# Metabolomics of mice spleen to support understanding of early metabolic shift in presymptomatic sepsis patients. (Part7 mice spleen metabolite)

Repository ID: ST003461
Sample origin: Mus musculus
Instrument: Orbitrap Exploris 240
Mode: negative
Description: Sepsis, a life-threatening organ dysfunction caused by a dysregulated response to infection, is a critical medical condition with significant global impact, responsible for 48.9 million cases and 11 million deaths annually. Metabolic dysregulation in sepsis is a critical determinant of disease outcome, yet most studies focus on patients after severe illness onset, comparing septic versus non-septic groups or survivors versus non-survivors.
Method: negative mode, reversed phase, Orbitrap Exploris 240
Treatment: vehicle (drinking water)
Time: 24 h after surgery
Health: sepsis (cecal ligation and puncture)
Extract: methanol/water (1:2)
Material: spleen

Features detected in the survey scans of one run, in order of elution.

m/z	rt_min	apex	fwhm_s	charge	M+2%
223.901	9.68	1.1e5	10	-	-
223.901	9.84	9.9e4	11	-	-
462.878	9.86	1.1e5	182	-	-
102.934	9.89	7.8e4	12	-	-
102.934	9.97	7.4e4	8	-	-
606.039	9.99	4.5e5	4	1	36
596.010	9.99	2.3e5	4	1	55
588.331	10.02	4.6e5	4	1	-
564.331	10.04	1.7e5	5	1	-
407.187	10.04	1.3e5	7	1	-
485.131	10.04	6.9e4	3	-	-
328.098	10.05	2.7e5	4	1	-
390.098	10.06	7.5e4	3	-	-
341.076	10.06	6.9e4	3	-	-
102.933	10.07	7.1e4	5	-	-
219.951	10.08	1.1e5	29	-	-
223.901	10.12	1.2e5	12	-	-
102.933	10.13	7.4e4	6	-	-
219.951	10.22	1.1e5	15	-	-
381.232	10.25	4.3e5	5	1	-
102.934	10.25	8.5e4	13	-	-
223.901	10.32	1.2e5	18	-	-
223.901	10.44	9.4e4	4	-	-
425.258	10.46	2.6e5	5	1	-
102.934	10.50	7.7e4	10	-	-
123.902	10.51	2.3e5	107	-	-
223.901	10.51	1.2e5	10	-	-
99.926	10.52	1.7e5	4	-	-
219.951	10.57	1.0e5	19	-	-
469.284	10.59	1.7e5	5	1	-
223.901	10.67	1.1e5	4	-	-
513.311	10.73	1.2e5	5	-	-
321.211	10.81	7.6e4	5	-	-
133.907	10.84	1.8e5	167	-	-
223.901	10.89	1.1e5	16	-	-
316.801	10.89	6.8e4	30	-	-
102.934	10.92	8.2e4	5	-	-
223.901	11.01	1.0e5	8	-	-
102.934	11.01	7.3e4	6	-	-
223.901	11.05	1.2e5	4	-	-
102.934	11.12	7.5e4	8	-	-
223.901	11.15	1.2e5	10	-	-
219.951	11.19	1.1e5	10	-	-
223.902	11.29	1.2e5	9	-	-
102.934	11.29	8.6e4	10	-	-
219.951	11.35	1.1e5	40	-	-
223.901	11.43	1.2e5	3	-	-
102.934	11.47	8.4e4	9	-	-
219.951	11.50	1.2e5	12	-	-
223.901	11.61	1.1e5	12	-	-
223.902	11.65	1.3e5	7	-	-
219.951	11.68	1.3e5	22	-	-
241.914	11.68	8.4e4	6	-	-
102.934	11.71	8.4e4	4	-	-
384.861	11.73	7.1e4	6	-	-
680.058	11.76	1.1e5	6	1	-
670.030	11.76	7.7e4	5	-	-
223.901	11.79	1.1e5	5	-	-
223.901	11.84	1.4e5	7	-	-
102.934	11.93	1.0e5	10	-	-
223.901	11.98	1.3e5	20	-	-
219.951	11.98	1.3e5	11	-	-
453.787	11.98	1.0e5	51	-	-
102.934	12.14	8.6e4	10	-	-
102.933	12.30	8.5e4	4	-	-
223.902	12.33	1.2e5	13	-	-
106.944	12.33	8.3e4	4	-	-
219.951	12.45	1.6e5	37	-	-
212.921	12.50	6.6e4	39	-	-
102.934	12.58	8.4e4	17	-	-
102.933	12.62	8.2e4	5	-	-
102.934	12.73	8.1e4	12	-	-
223.901	12.78	1.7e5	20	-	-
200.859	12.78	1.1e5	4	-	-
123.902	12.84	2.6e5	146	-	-
102.933	12.87	7.1e4	6	-	-
223.902	12.91	1.5e5	29	-	-
99.926	12.94	1.8e5	5	-	-
241.914	12.94	8.6e4	5	-	-
175.962	12.95	7.8e4	11	-	-
102.934	12.98	8.3e4	11	-	-
219.951	13.00	1.3e5	21	-	-
454.135	13.02	2.0e5	7	1	52
464.164	13.02	1.5e5	7	-	-
474.193	13.02	8.3e4	8	-	-
477.142	13.02	7.2e4	7	-	-
134.895	13.11	9.7e4	9	-	-
200.859	13.11	9.7e4	3	-	-
219.951	13.13	1.1e5	6	-	-
102.934	13.16	7.5e4	9	-	-
462.878	13.19	8.8e4	34	-	-
123.902	13.23	2.3e5	20	-	-
102.934	13.33	8.3e4	16	-	-
223.901	13.34	1.2e5	7	-	-
223.901	13.42	1.0e5	3	-	-
219.951	13.48	1.3e5	29	-	-
223.901	13.50	1.2e5	9	-	-
462.878	13.55	8.2e4	45	-	-
200.859	13.60	9.0e4	4	-	-
223.901	13.71	1.5e5	16	-	-
175.962	13.71	7.9e4	4	-	-
200.859	13.78	1.1e5	6	-	-
102.934	13.82	7.9e4	12	-	-
223.901	13.86	1.3e5	11	-	-
223.902	13.97	1.5e5	49	-	-
102.934	13.97	7.9e4	9	-	-
207.931	13.97	6.9e4	16	-	-
200.859	14.27	1.2e5	3	-	-
183.856	14.27	1.0e5	3	-	-
241.914	14.27	7.5e4	24	-	-
102.934	14.34	8.6e4	35	-	-
503.156	14.41	9.1e4	15	-	-
450.184	14.43	1.3e5	11	-	-
425.170	14.44	2.8e5	5	1	-
383.190	14.44	1.9e5	7	1	-
460.213	14.44	1.9e5	12	1	-
402.164	14.44	1.6e5	7	1	31
454.135	14.44	1.5e5	14	1	55
487.170	14.44	9.9e4	11	-	-
446.103	14.44	7.5e4	9	-	-
444.106	14.44	7.5e4	14	-	-
410.198	14.44	6.9e4	6	-	-
474.193	14.45	3.2e5	13	1	-
464.164	14.45	1.9e5	14	1	31
470.198	14.45	7.9e4	14	-	-
473.191	14.45	7.0e4	11	-	-
462.879	14.65	8.2e4	12	-	-
219.951	14.69	1.3e5	63	-	-
102.934	14.70	7.6e4	11	-	-
219.951	14.77	1.3e5	10	-	-
